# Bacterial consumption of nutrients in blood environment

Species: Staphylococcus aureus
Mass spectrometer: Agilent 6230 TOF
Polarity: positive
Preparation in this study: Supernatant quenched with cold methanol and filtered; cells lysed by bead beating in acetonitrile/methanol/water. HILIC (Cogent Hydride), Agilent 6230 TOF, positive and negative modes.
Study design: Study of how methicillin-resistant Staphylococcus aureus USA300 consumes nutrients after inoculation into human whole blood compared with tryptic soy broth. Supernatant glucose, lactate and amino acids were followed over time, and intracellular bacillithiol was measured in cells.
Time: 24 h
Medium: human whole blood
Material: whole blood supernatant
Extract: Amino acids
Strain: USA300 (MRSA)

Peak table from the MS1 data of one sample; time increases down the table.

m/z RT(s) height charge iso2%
542.229 183 6.7e3 - -
355.140 184 1.6e4 - -
377.189 184 8.4e3 - -
296.144 184 8.1e3 - -
455.122 185 8.3e3 - -
151.106 186 6.8e3 - -
501.276 186 6.6e3 - -
500.280 187 1.8e4 - -
237.092 187 1.7e4 - -
499.085 187 1.2e4 - -
280.168 187 7.4e3 - -
355.221 187 6.8e3 - -
206.096 188 9.8e3 - -
151.095 188 7.3e3 - -
341.266 188 6.9e3 - -
501.376 189 8.7e3 - -
339.207 189 8.2e3 - -
450.330 189 7.4e3 - -
476.290 190 2.8e4 - -
319.241 190 1.0e4 - -
432.286 190 9.4e3 - -
289.150 190 8.7e3 - -
260.167 190 7.1e3 - -
178.057 191 2.1e4 - -
144.117 191 7.4e3 - -
259.110 192 1.6e4 - -
485.265 192 1.6e4 - -
295.205 192 9.4e3 - -
262.184 193 2.6e4 - -
142.104 193 1.1e4 - -
425.355 193 7.8e3 - -
415.300 193 6.9e3 - -
426.216 194 2.4e4 - -
614.140 194 1.3e4 - -
441.253 194 7.0e3 - -
190.109 194 6.8e3 - -
218.157 196 1.3e4 - -
349.165 196 1.2e4 - -
480.846 196 8.7e3 - -
360.888 197 1.2e4 - -
452.390 197 7.6e3 - -
240.928 197 6.8e3 - -
487.363 198 2.4e4 1 -
380.340 198 1.5e4 - -
444.341 198 1.4e4 - -
340.348 198 8.2e3 - -
381.238 198 6.9e3 - -
496.821 198 6.4e3 - -
380.259 199 2.7e4 - -
259.221 199 2.1e4 - -
133.134 199 2.0e4 - -
466.333 199 1.0e4 - -
369.248 199 9.6e3 - -
458.864 199 8.8e3 - -
230.183 199 7.5e3 - -
174.149 199 7.5e3 - -
525.272 200 3.1e4 1 -
547.254 200 2.3e4 1 -
142.106 200 9.6e3 - -
248.142 200 8.0e3 - -
523.187 200 7.3e3 - -
429.325 201 2.0e4 - -
575.415 201 1.1e4 - -
244.190 201 9.1e3 - -
295.199 201 8.8e3 - -
223.093 201 8.4e3 - -
672.201 201 7.1e3 - -
208.121 201 6.8e3 - -
263.167 201 6.4e3 - -
197.117 202 1.6e4 - -
197.153 202 8.8e3 - -
223.147 202 7.8e3 - -
355.137 203 1.6e4 - -
408.187 203 7.4e3 - -
881.341 204 1.4e4 - -
440.243 205 2.3e4 - -
556.279 205 1.0e4 - -
342.329 205 9.9e3 - -
136.122 205 9.0e3 - -
1089.422 205 6.6e3 - -
318.193 206 2.1e4 - -
245.102 206 2.0e4 - -
130.089 206 1.6e4 - -
305.165 206 1.6e4 - -
265.101 206 1.1e4 - -
365.159 206 1.0e4 - -
267.084 207 1.5e4 - -
218.156 207 1.2e4 - -
244.194 207 8.0e3 - -
374.258 207 7.2e3 - -
382.271 207 6.6e3 - -
793.320 208 1.6e4 - -
473.348 208 1.3e4 - -
243.116 208 1.3e4 - -
406.385 208 6.7e3 - -
350.329 209 2.5e4 - -
925.398 209 9.4e3 - -
377.182 209 7.8e3 - -
423.233 209 7.8e3 - -
386.174 210 1.0e4 - -
202.095 210 9.1e3 - -
149.115 210 8.2e3 - -
125.079 210 6.8e3 - -
141.097 210 6.6e3 - -
408.180 211 7.8e3 - -
882.368 211 7.8e3 - -
280.169 212 8.3e3 - -
355.228 212 6.8e3 - -
499.085 213 1.3e4 - -
481.271 213 9.1e3 - -
450.337 213 7.3e3 - -
485.070 213 6.8e3 - -
413.310 214 1.3e4 - -
437.246 214 1.0e4 - -
133.132 215 2.3e4 - -
457.351 215 1.4e4 - -
453.215 215 1.2e4 - -
195.123 215 1.1e4 - -
140.021 215 7.0e3 - -
427.221 216 7.2e3 - -
881.364 217 1.4e4 - -
395.360 217 1.1e4 - -
881.279 217 1.1e4 - -
408.346 217 9.2e3 - -
189.206 217 8.7e3 - -
125.082 217 8.5e3 - -
466.339 217 7.9e3 - -
230.177 217 6.3e3 - -
142.101 218 1.2e4 - -
342.321 218 7.5e3 - -
636.424 218 6.9e3 - -
151.094 219 8.5e3 - -
262.910 220 9.2e3 - -
882.367 220 7.8e3 - -
264.196 220 7.3e3 - -
355.126 221 1.5e4 - -
260.169 221 6.8e3 - -
582.419 221 6.5e3 - -
349.169 222 1.2e4 - -
330.211 222 1.2e4 - -
371.278 222 6.4e3 - -
279.215 223 1.3e4 - -
172.042 223 8.8e3 - -
430.323 223 7.7e3 - -
561.398 223 6.5e3 - -
355.285 224 2.7e4 1 -
85.080 224 1.4e4 - -
587.551 224 1.1e4 - -
341.265 224 1.1e4 - -
1045.399 224 7.4e3 - -
427.249 224 6.5e3 - -
194.051 225 3.1e4 - -
280.146 225 7.8e3 - -
150.062 225 6.9e3 - -
96.044 226 2.8e4 - -
273.172 226 1.2e4 - -
560.523 226 1.2e4 - -
142.949 226 1.1e4 - -
575.484 226 9.1e3 - -
619.440 226 8.6e3 - -
365.176 226 8.0e3 - -
452.389 226 7.7e3 - -
415.303 226 7.1e3 - -
141.093 226 6.9e3 - -
165.111 227 1.3e4 - -
629.297 227 1.1e4 - -
263.153 227 1.0e4 - -
507.226 227 8.9e3 - -
539.377 227 8.5e3 - -
154.087 227 6.5e3 - -
87.055 228 2.5e4 - -
319.238 228 1.1e4 - -
369.267 228 1.0e4 - -
505.194 228 6.3e3 - -
318.194 229 2.1e4 - -
522.207 229 2.1e4 1 -
283.058 229 1.9e4 - -
99.091 229 1.4e4 - -
401.344 229 1.1e4 - -
182.118 229 9.8e3 - -
339.204 229 7.6e3 - -
183.090 229 6.5e3 - -
245.101 230 2.8e4 - -
647.119 230 1.8e4 - -
421.239 230 9.1e3 - -
293.175 230 8.5e3 - -
230.177 230 6.8e3 - -
381.204 230 6.5e3 - -
570.459 231 1.5e4 - -
308.111 231 1.3e4 - -
325.127 231 9.4e3 - -
1001.372 231 7.7e3 - -
449.195 231 7.5e3 - -
296.146 231 7.5e3 - -
546.403 231 6.9e3 - -
305.167 232 1.6e4 - -
472.113 232 1.3e4 - -
543.138 232 8.6e3 - -
483.407 232 7.4e3 - -
264.191 232 6.6e3 - -
